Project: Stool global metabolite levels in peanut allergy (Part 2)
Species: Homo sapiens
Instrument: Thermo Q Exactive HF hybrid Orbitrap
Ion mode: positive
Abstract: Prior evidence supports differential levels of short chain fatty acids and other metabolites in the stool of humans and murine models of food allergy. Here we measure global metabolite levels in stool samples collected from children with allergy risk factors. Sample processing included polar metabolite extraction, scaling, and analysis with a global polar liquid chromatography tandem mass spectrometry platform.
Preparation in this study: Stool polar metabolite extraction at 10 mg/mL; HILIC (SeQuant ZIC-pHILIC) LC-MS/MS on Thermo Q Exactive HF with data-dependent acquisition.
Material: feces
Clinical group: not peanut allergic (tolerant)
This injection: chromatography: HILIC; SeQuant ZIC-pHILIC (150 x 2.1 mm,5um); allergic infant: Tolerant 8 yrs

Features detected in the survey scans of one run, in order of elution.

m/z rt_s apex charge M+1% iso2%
335.1797 480 6.3e5 - - -
112.0509 480 5.5e5 - - -
244.1168 480 2.8e5 - - -
228.0855 480 2.2e5 - - -
181.0974 480 2.1e5 - - -
190.0903 480 2.0e5 - - -
290.1721 480 1.8e5 - - -
241.1191 480 1.6e5 - - -
181.0586 480 1.4e5 - - -
217.0679 480 1.3e5 - - -
126.0553 480 1.3e5 - - -
354.2861 480 1.3e5 - - -
114.0918 481 5.4e5 - - -
218.1390 481 4.1e5 - - -
118.0630 481 3.7e5 - - -
167.0568 481 3.6e5 - - -
201.0872 481 3.5e5 - - -
212.1128 481 3.2e5 - - -
172.0606 481 2.7e5 - - -
230.1033 481 2.5e5 - - -
409.1661 481 2.4e5 - - -
163.1332 481 2.1e5 - - -
231.1333 481 1.8e5 - - -
290.1244 481 1.7e5 - - -
242.1144 481 1.7e5 - - -
522.2333 481 1.6e5 - - -
320.1820 481 1.6e5 - - -
183.1021 481 1.5e5 - - -
180.1019 481 1.5e5 - - -
169.0612 481 1.5e5 - - -
296.1355 481 1.5e5 - - -
413.1231 481 1.3e5 - - -
241.1286 481 1.1e5 - - -
308.2060 481 1.1e5 - - -
249.1226 481 1.0e5 - - -
231.1713 483 3.5e5 - - -
138.1161 483 3.5e5 - - -
254.1374 483 3.3e5 - - -
132.1301 483 3.3e5 - - -
132.0753 483 2.7e5 - - -
192.0872 483 2.2e5 - - -
234.0983 483 2.2e5 - - -
278.1220 483 2.2e5 - - -
196.1082 483 2.1e5 - - -
185.0917 483 2.0e5 - - -
134.0816 483 1.8e5 - - -
178.0539 483 1.6e5 - - -
266.1248 483 1.2e5 - - -
254.1398 484 3.0e5 - - -
262.1173 484 2.5e5 - - -
239.1035 484 2.4e5 - - -
116.0709 484 2.0e5 - - -
124.0251 484 1.3e5 - - -
90.0920 484 1.1e5 - - -
284.1123 484 1.1e5 - - -
192.1235 485 5.4e5 - - -
174.1240 485 3.5e5 - - -
216.1228 485 2.4e5 - - -
217.0691 485 2.0e5 - - -
188.1028 485 1.8e5 - - -
319.1417 485 1.7e5 - - -
152.0713 485 1.5e5 - - -
201.0954 485 1.3e5 - - -
241.1306 485 1.2e5 - - -
199.0788 485 1.2e5 - - -
231.1698 486 3.4e5 - - -
216.0974 486 3.1e5 - - -
262.1199 486 3.0e5 - - -
239.1015 486 2.9e5 - - -
278.1123 486 2.9e5 - - -
147.0645 486 2.7e5 - - -
172.0609 486 2.1e5 - - -
260.1018 486 2.0e5 - - -
296.1418 486 1.8e5 - - -
231.1349 486 1.5e5 - - -
319.1383 486 1.5e5 - - -
90.0556 486 1.2e5 - - -
248.1506 486 1.1e5 - - -
148.0608 488 4.2e5 - - -
120.0932 488 3.1e5 - - -
217.1193 488 3.1e5 - - -
278.1147 488 2.8e5 - - -
232.1191 488 2.7e5 - - -
171.0658 488 2.6e5 - - -
204.1238 488 2.5e5 - - -
185.0928 488 1.8e5 - - -
212.1139 488 1.6e5 - - -
258.0984 488 1.5e5 - - -
243.0967 488 1.5e5 - - -
319.1483 488 1.4e5 - - -
333.1463 488 1.2e5 - - -
128.0709 488 1.2e5 - - -
409.2102 488 1.1e5 - - -
240.1065 488 1.0e5 - - -
162.0955 490 3.9e5 - - -
118.1330 490 2.8e5 - - -
213.0878 490 2.7e5 - - -
158.0681 490 2.0e5 - - -
144.0770 490 1.9e5 - - -
348.1544 490 1.6e5 - - -
337.1048 490 1.5e5 - - -
140.0346 490 1.5e5 - - -
138.1163 490 1.1e5 - - -
118.0401 491 3.6e5 - - -
144.9826 491 3.2e5 - - -
118.0999 491 3.0e5 - - -
171.0649 491 1.9e5 - - -
132.0657 491 1.4e5 - - -
148.0970 491 1.3e5 - - -
165.0759 491 1.1e5 - - -
214.1189 491 1.1e5 - - -
232.0639 491 1.1e5 - - -
152.0546 492 5.0e5 - - -
117.7822 492 3.5e5 - - -
118.3923 492 2.9e5 - - -
148.0609 492 2.9e5 - - -
268.1026 492 2.8e5 - - -
70.0659 492 2.7e5 - - -
183.0752 492 2.1e5 - - -
182.1025 492 1.8e5 - - -
188.1289 492 1.7e5 - - -
117.8061 492 1.6e5 - - -
226.0157 492 1.5e5 - - -
119.1134 492 1.5e5 - - -
118.3682 492 1.4e5 - - -
187.0586 492 1.3e5 - - -
222.0766 492 1.2e5 - - -
257.1142 494 4.4e5 - - -
244.1279 494 4.3e5 - - -
146.0815 494 2.7e5 - - -
121.0399 494 2.2e5 - - -
109.0637 494 1.9e5 - - -
218.1128 494 1.8e5 - - -
183.0742 494 1.8e5 - - -
212.1402 494 1.7e5 - - -
289.0836 494 1.7e5 - - -
291.1534 494 1.3e5 - - -
212.1026 494 1.3e5 - - -
132.0661 494 1.2e5 - - -
300.3371 494 1.2e5 - - -
224.1128 494 1.2e5 - - -
285.1549 494 1.1e5 - - -
189.0875 495 5.9e5 - - -
222.1345 495 4.4e5 - - -
138.0490 495 4.1e5 - - -
171.0850 495 3.8e5 - - -
100.0762 495 3.0e5 - - -
155.0692 495 2.6e5 - - -
209.0647 495 2.6e5 - - -
268.1052 495 2.5e5 - - -
218.1145 495 2.4e5 - - -
104.0534 495 2.2e5 - - -
226.0178 495 2.0e5 - - -
188.1037 495 2.0e5 - - -
117.7834 495 1.8e5 - - -
262.0907 495 1.8e5 - - -
118.3913 495 1.8e5 - - -
214.0913 495 1.6e5 - - -
295.1277 495 1.5e5 - - -
150.0916 495 1.5e5 - - -
312.2150 495 1.5e5 - - -
255.1079 495 1.4e5 - - -
424.1590 495 1.2e5 - - -
244.1302 496 4.8e5 - - -
257.1118 496 4.6e5 - - -
222.1325 496 3.8e5 - - -
272.1226 496 3.8e5 - - -
114.0553 496 3.2e5 - - -
158.0685 496 3.1e5 - - -
228.0987 496 2.2e5 - - -
255.0988 496 1.9e5 - - -
312.2182 496 1.6e5 - - -
301.1378 496 1.6e5 - - -
262.0934 496 1.6e5 - - -
212.1384 496 1.5e5 - - -
286.1296 496 1.4e5 - - -
268.1190 496 1.1e5 - - -
151.0619 498 6.3e5 - - -
163.0717 498 3.1e5 - - -
150.0898 498 2.4e5 - - -
188.0711 498 2.2e5 - - -
213.1223 498 2.0e5 - - -
133.1057 498 2.0e5 - - -
228.0968 498 1.9e5 - - -
229.1169 498 1.8e5 - - -
175.0720 498 1.5e5 - - -
255.1099 498 1.3e5 - - -
253.1176 498 1.2e5 - - -
275.1615 498 1.2e5 - - -
342.2120 498 1.2e5 - - -
242.1140 498 1.2e5 - - -
225.1231 498 1.1e5 - - -
322.1490 498 1.1e5 - - -
208.1186 499 4.8e5 - - -
182.1360 499 4.0e5 - - -
297.1429 499 3.8e5 - - -
88.0910 499 2.7e5 - - -
255.0960 499 2.5e5 - - -
289.1407 499 2.5e5 - - -
197.0927 499 2.5e5 - - -
